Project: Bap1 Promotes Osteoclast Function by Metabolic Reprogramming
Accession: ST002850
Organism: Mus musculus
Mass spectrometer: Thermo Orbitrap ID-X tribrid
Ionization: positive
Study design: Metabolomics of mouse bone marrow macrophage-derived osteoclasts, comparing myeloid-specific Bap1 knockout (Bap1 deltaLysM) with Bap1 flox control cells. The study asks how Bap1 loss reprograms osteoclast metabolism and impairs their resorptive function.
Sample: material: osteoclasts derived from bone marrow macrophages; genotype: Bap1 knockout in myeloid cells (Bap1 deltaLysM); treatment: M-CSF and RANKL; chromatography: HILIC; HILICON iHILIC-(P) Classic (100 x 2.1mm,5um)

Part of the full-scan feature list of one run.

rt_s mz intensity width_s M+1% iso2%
476 242.642 3.7e5 6 30 -
478 744.083 5.0e5 9 22 7
482 123.055 1.8e5 67 - -
487 613.159 8.7e6 9 25 7
487 68.129 2.1e5 9 - -
487 635.141 1.9e5 13 23 9
489 212.095 8.9e5 35 - -
489 307.083 2.4e5 9 23 -
495 144.982 3.2e5 20 - -
496 709.648 1.6e5 11 38 -
498 710.078 5.5e5 11 - -
498 709.935 5.3e5 11 2 -
498 710.221 4.0e5 11 2 -
498 709.792 3.9e5 11 8 -
498 828.089 3.3e5 9 7 -
498 710.364 2.7e5 11 - -
498 827.922 2.4e5 9 118 -
498 828.424 2.0e5 11 - -
502 122.097 4.0e5 9 - -
506 105.110 3.2e5 6 - -
510 104.105 2.4e5 11 - -
512 104.107 1.8e7 7 0 -
512 105.110 1.2e6 7 2 -
513 176.971 5.0e5 13 - -
513 122.096 4.5e5 11 - -
515 104.107 2.0e7 11 0 -
515 144.982 2.8e5 9 - -
517 352.935 2.2e5 116 3 3
519 104.107 2.1e7 17 7 -
519 260.197 2.0e5 11 10 -
525 122.096 4.8e5 9 - -
525 92.037 3.0e5 24 - -
530 144.982 3.7e5 21 - -
530 98.071 2.4e5 28 - -
534 176.971 5.0e5 25 1 -
534 144.982 3.9e5 6 4 -
534 92.037 3.2e5 13 - -
538 122.097 5.1e5 11 8 -
538 138.091 1.9e5 40 - -
540 146.980 1.7e5 38 - -
542 123.055 1.7e5 25 - -
546 92.037 3.2e5 19 - -
546 76.076 2.1e5 12 3 -
557 115.087 1.7e5 12 - -
561 92.037 3.0e5 15 - -
565 138.091 1.9e5 11 - -
569 212.095 2.4e5 31 - -
571 176.971 4.2e5 17 - -
571 92.037 2.8e5 12 - -
571 138.091 2.0e5 17 - -
572 115.087 1.9e5 13 - -
578 122.097 5.4e5 31 - -
578 144.982 3.7e5 25 - -
578 98.071 2.7e5 31 - -
584 138.091 2.0e5 10 - -
586 137.071 4.0e5 11 6 -
586 115.087 2.6e5 21 - -
586 123.055 2.2e5 10 - -
590 144.982 3.4e5 6 - -
594 122.096 5.0e5 10 - -
594 144.982 3.2e5 6 - -
594 138.091 1.8e5 8 - -
601 212.095 2.0e5 21 - -
603 144.982 3.5e5 13 - -
603 138.091 2.0e5 17 - -
609 122.097 5.2e5 27 - -
609 115.087 2.5e5 31 6 -
609 98.071 2.5e5 21 - -
615 144.982 3.3e5 10 - -
615 98.071 2.3e5 12 - -
617 257.933 6.5e5 12 - -
619 122.097 5.0e5 10 - -
619 123.055 1.6e5 31 - -
620 138.091 1.9e5 10 - -
624 92.037 2.1e5 12 - -
628 147.113 2.7e5 12 5 -
630 138.091 2.1e5 33 - -
630 115.087 1.9e5 23 - -
630 212.095 1.6e5 10 - -
642 175.119 2.5e6 8 0 -
645 122.097 4.8e5 27 - -
645 98.071 2.6e5 11 - -
645 92.037 2.3e5 21 - -
649 98.071 2.4e5 8 - -
661 92.037 2.0e5 21 - -
661 212.095 1.7e5 17 - -
670 138.091 1.9e5 6 - -
672 212.095 1.9e5 13 - -
684 146.980 1.6e5 21 - -
686 122.096 5.1e5 15 9 -
686 144.982 3.7e5 15 - -
686 212.095 2.1e5 15 6 -
686 138.091 2.1e5 21 - -
686 123.055 1.9e5 29 - -
686 92.037 1.9e5 15 - -
688 98.071 2.8e5 23 - -
693 144.982 3.4e5 10 - -
695 138.091 2.0e5 33 - -
695 92.037 1.7e5 13 - -
695 123.055 1.7e5 6 - -
